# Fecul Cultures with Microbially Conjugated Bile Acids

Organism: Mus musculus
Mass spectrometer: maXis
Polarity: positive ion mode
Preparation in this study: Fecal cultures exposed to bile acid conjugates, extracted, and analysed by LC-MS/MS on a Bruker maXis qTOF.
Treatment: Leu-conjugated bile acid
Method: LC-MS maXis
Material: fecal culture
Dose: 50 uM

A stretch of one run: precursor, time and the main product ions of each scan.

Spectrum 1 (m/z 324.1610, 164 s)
m/z	272.134	254.120	213.086	200.151	183.127	169.084	129.099	120.079	112.083	110.069
rel. int.	100	11	13	19	6	7	9	14	6	8

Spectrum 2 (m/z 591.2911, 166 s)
m/z	591.290	333.149	332.142	251.147	235.090	227.101	223.152	185.091	157.096	110.069
rel. int.	20	17	100	23	22	10	24	24	10	14

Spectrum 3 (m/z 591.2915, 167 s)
m/z	591.289	431.207	333.148	332.141	314.130	251.147	235.089	223.153	185.088	110.070
rel. int.	37	6	16	100	7	24	14	26	19	14

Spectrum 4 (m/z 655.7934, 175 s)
m/z	485.235	376.190	256.091	230.153	229.151	203.081	183.150	176.096	175.091	148.059
rel. int.	8	8	17	21	100	11	6	6	21	6

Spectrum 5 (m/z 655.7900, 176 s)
m/z	485.234	447.152	332.124	256.092	230.157	229.154	203.084	175.089	155.080	127.085
rel. int.	9	10	9	10	9	100	33	34	9	10

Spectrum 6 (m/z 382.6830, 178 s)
m/z	259.072	244.164	217.131	196.058	195.076	167.080	147.107	136.074	129.100	110.073
rel. int.	15	100	36	40	18	41	22	15	45	35

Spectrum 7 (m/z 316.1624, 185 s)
m/z	272.134	229.152	227.114	213.083	200.150	195.075	185.091	183.121	157.108	84.082
rel. int.	100	13	18	16	23	19	9	12	11	8

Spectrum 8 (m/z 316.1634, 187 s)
m/z	273.133	272.131	255.105	227.109	213.086	200.149	185.093	183.121	157.107	112.084
rel. int.	9	100	13	9	19	23	5	11	5	11

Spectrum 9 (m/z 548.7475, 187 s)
m/z	466.151	369.138	355.121	354.137	258.104	244.127	230.158	229.151	213.084	183.145
rel. int.	11	18	16	15	15	13	18	100	13	13

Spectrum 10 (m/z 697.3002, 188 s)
m/z	529.302	528.302	483.298	482.293	318.168	312.191	262.101	243.107	217.118	147.075
rel. int.	18	100	21	51	20	42	30	22	23	26

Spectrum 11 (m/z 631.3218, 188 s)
m/z	631.323	614.297	518.239	358.154	272.133	255.110	245.114	244.123	229.151	212.100
rel. int.	100	16	21	10	28	30	14	9	26	9

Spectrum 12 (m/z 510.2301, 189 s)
m/z	274.104	263.134	215.138	213.121	201.124	199.139	148.058	147.076	129.101	102.057
rel. int.	22	20	35	100	26	32	27	21	59	25

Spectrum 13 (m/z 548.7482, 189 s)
m/z	369.135	355.121	244.123	244.088	230.162	229.151	129.099	104.050	101.069	84.043
rel. int.	15	12	16	15	14	100	22	14	12	13

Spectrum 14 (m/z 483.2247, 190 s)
m/z	406.211	278.115	245.076	240.135	203.084	201.121	176.092	175.088	129.100	127.085
rel. int.	19	12	22	13	34	12	16	100	58	67

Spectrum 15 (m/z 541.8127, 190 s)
m/z	530.295	377.144	280.093	279.090	263.138	246.130	245.128	244.129	227.102	147.076
rel. int.	6	7	13	83	27	6	9	100	9	24

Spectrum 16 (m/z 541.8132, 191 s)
m/z	530.295	440.232	314.167	279.087	263.137	245.129	244.126	147.074	136.076	116.068
rel. int.	4	4	4	31	5	13	100	12	3	3

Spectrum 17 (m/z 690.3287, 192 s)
m/z	560.228	445.197	344.145	316.151	294.145	246.144	229.117	217.080	189.087	132.103
rel. int.	19	24	19	65	32	27	35	100	21	20

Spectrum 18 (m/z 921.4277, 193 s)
m/z	921.435	592.280	591.276	563.282	478.203	428.209	412.187	332.166	331.157	185.089
rel. int.	27	19	45	15	16	28	13	15	100	12

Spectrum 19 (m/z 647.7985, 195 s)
m/z	515.212	440.249	409.281	387.220	256.088	244.128	230.158	229.153	211.144	145.059
rel. int.	2	6	2	8	2	15	14	100	2	2

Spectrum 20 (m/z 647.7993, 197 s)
m/z	474.235	440.249	409.279	387.221	360.191	244.127	231.163	230.155	229.152	211.141
rel. int.	3	10	4	10	3	25	3	14	100	3

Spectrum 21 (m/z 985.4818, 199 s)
m/z	985.486	770.414	769.407	767.357	653.311	540.226	522.210	437.237	324.158	296.117
rel. int.	100	36	64	12	27	14	15	22	12	10

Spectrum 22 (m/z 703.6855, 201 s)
m/z	372.150	258.110	244.123	243.107	215.137	203.136	189.088	132.075	102.051	86.093
rel. int.	15	12	12	21	15	100	13	16	19	19

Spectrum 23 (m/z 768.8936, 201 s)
m/z	768.885	654.293	525.261	473.238	472.238	270.141	231.096	229.151	189.087	187.069
rel. int.	39	17	13	38	100	12	14	15	24	15

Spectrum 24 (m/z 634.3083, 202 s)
m/z	475.160	358.215	357.211	248.120	245.076	231.093	204.101	203.101	147.074	130.046
rel. int.	19	16	81	55	19	59	18	61	100	41

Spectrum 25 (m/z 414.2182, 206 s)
m/z	331.228	331.159	313.148	267.144	244.127	226.114	129.099	121.083	120.079	116.068
rel. int.	6	18	10	13	32	12	28	8	100	6

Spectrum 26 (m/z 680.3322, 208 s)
m/z	678.346	455.284	356.214	345.138	244.132	243.134	242.149	230.112	189.122	159.075
rel. int.	13	18	21	29	13	21	13	100	53	12

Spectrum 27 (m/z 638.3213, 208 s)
m/z	413.235	395.227	296.161	245.113	244.129	243.134	215.129	201.120	173.123	147.077
rel. int.	17	6	11	14	100	9	7	9	10	9

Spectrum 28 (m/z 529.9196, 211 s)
m/z	356.209	243.132	216.136	216.096	215.137	185.130	173.127	156.076	147.075	129.103
rel. int.	11	79	15	12	100	12	57	21	20	19

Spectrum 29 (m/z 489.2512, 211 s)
m/z	263.136	245.074	235.141	231.095	230.154	229.152	217.079	203.099	140.068	136.073
rel. int.	39	25	12	9	7	100	7	28	9	7

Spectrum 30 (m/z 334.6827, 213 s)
m/z	309.142	229.152	212.100	202.123	201.122	195.073	184.105	167.080	156.100	141.101
rel. int.	15	41	48	10	100	19	21	27	21	17

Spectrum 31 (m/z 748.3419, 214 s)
m/z	517.234	421.174	416.234	415.233	328.223	299.170	244.127	229.151	211.144	183.151
rel. int.	47	22	38	100	19	24	47	20	36	33

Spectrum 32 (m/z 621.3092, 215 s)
m/z	621.313	490.751	400.209	264.139	263.138	245.076	229.151	217.080	189.084	186.124
rel. int.	16	7	10	17	100	34	7	11	8	9

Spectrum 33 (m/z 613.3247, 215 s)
m/z	263.142	229.157	217.117	215.133	213.155	203.138	199.105	185.165	183.145	129.099
rel. int.	9	9	100	10	10	10	13	26	18	13

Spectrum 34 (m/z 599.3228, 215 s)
m/z	460.254	411.200	375.165	333.181	324.156	219.129	213.154	186.165	185.162	173.090
rel. int.	15	15	16	17	17	28	88	15	67	100

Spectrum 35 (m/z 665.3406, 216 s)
m/z	651.339	454.269	441.257	440.250	258.149	230.153	229.153	212.102	201.121	184.104
rel. int.	4	3	10	100	3	4	43	31	4	4

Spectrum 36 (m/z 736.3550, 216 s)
m/z	736.358	641.377	475.168	400.198	346.125	264.141	263.138	232.103	231.097	203.101
rel. int.	100	4	7	10	6	20	90	4	9	9

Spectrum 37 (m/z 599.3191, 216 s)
m/z	342.195	333.173	324.152	315.166	219.131	216.097	213.157	201.122	185.162	173.089
rel. int.	22	16	25	16	68	25	76	14	100	23

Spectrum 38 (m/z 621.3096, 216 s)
m/z	621.319	264.141	263.137	245.075	244.132	235.123	231.096	217.078	215.137	185.159
rel. int.	13	8	100	18	9	9	6	13	10	7

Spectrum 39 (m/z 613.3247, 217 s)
m/z	428.207	313.144	244.125	243.125	217.116	213.158	199.103	186.165	185.161	86.094
rel. int.	10	11	19	11	100	33	12	25	50	15

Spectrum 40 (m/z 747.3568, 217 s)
m/z	528.263	517.238	416.231	415.232	399.223	299.168	244.127	211.139	205.097	183.147
rel. int.	22	22	24	100	19	29	26	29	35	40

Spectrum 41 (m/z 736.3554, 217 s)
m/z	736.356	475.165	400.189	346.116	344.185	264.140	263.137	244.128	231.094	203.098
rel. int.	66	8	13	7	10	18	100	11	17	19

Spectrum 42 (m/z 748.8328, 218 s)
m/z	748.834	646.777	547.255	517.235	416.231	415.228	300.155	299.169	211.144	205.094
rel. int.	37	17	18	33	34	100	23	18	17	39

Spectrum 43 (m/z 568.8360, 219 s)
m/z	468.242	269.169	263.137	245.134	233.145	231.114	230.112	213.122	213.086	129.100
rel. int.	13	5	12	5	5	18	100	5	6	8

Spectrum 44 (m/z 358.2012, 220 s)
m/z	340.121	244.092	228.132	226.080	216.096	211.107	200.136	199.074	183.110	86.096
rel. int.	22	84	100	46	38	63	33	21	68	60

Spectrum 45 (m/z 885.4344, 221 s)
m/z	885.439	739.369	609.287	497.233	469.246	389.200	334.174	276.118	215.133	147.074
rel. int.	100	27	34	23	31	24	63	28	23	47

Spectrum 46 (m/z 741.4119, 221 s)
m/z	738.374	417.216	416.220	415.215	284.118	244.127	243.133	230.108	228.133	185.167
rel. int.	15	12	19	100	26	15	14	20	18	14

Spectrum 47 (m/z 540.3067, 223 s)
m/z	427.267	308.194	228.128	217.129	215.137	201.140	200.138	199.107	183.108	129.100
rel. int.	13	14	18	14	100	13	50	12	11	11

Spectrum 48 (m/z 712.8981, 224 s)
m/z	698.374	585.282	584.305	568.265	557.291	540.267	472.202	471.217	455.175	228.131
rel. int.	39	100	27	31	29	29	79	24	22	34

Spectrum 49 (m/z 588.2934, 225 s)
m/z	378.199	326.169	311.137	283.141	279.134	264.141	263.137	261.121	197.124	136.073
rel. int.	14	7	15	7	16	10	100	9	8	7

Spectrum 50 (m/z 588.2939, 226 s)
m/z	378.197	326.171	311.134	266.157	264.141	263.137	197.125	169.132	166.085	110.069
rel. int.	11	8	7	6	13	100	8	11	7	9

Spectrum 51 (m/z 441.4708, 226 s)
m/z	266.160	263.136	254.152	226.151	169.132	136.074	129.100	120.077	110.071	102.052
rel. int.	31	85	32	50	49	82	51	75	100	38

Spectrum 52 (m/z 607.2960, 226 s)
m/z	581.321	468.239	403.128	391.232	292.169	263.137	215.139	147.072	130.048	129.101
rel. int.	63	61	64	100	82	81	67	83	70	88

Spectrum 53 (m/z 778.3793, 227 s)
m/z	778.389	478.200	366.166	357.157	263.136	245.132	244.129	244.098	213.120	120.078
rel. int.	9	7	7	7	7	29	100	18	7	12

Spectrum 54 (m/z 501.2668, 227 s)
m/z	421.174	292.124	272.160	216.144	215.138	197.128	169.131	155.079	136.075	127.085
rel. int.	12	19	23	9	100	20	9	26	30	17

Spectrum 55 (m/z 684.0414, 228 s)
m/z	528.299	327.200	318.161	229.147	218.120	217.115	213.156	205.113	199.104	185.161
rel. int.	3	6	8	3	6	100	14	3	7	14

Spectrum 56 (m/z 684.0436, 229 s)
m/z	327.198	318.162	312.186	263.137	219.124	218.120	217.116	213.158	199.108	185.163
rel. int.	11	12	3	4	3	14	100	16	5	15

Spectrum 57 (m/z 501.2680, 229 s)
m/z	421.172	292.127	272.159	215.136	197.126	188.066	181.095	169.130	155.082	136.073
rel. int.	19	24	32	100	17	11	16	10	21	26

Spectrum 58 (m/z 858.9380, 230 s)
m/z	858.932	746.320	714.381	648.260	647.257	475.218	391.233	292.163	256.163	244.122
rel. int.	76	19	10	46	100	20	11	13	11	17

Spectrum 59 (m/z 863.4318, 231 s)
m/z	863.433	714.384	647.242	476.219	475.221	428.205	389.216	326.171	227.101	226.118
rel. int.	16	9	26	19	100	9	20	11	18	11

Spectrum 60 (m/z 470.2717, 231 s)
m/z	468.276	467.273	410.242	368.220	230.157	229.153	155.080	136.072	127.085	120.081
rel. int.	3	4	7	3	11	100	12	3	4	4
